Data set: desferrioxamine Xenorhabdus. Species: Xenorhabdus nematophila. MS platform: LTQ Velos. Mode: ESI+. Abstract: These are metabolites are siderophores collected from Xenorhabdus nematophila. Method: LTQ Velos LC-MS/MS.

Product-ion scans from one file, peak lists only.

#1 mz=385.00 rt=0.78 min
267.066=100 | 201.024=24 | 185.010=21 | 285.073=16 | 367.167=9 | 168.011=7 | 183.017=7

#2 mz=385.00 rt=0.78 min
267.035=100 | 200.987=27 | 184.984=23 | 285.070=17 | 367.143=8 | 167.999=7 | 183.022=7

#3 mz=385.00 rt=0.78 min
267.007=100 | 200.973=26 | 184.995=23 | 285.075=17 | 367.148=8 | 183.010=7 | 167.995=7

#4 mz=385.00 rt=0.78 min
267.082=100 | 201.060=26 | 185.055=22 | 285.122=16 | 367.177=8 | 168.026=7 | 183.038=6
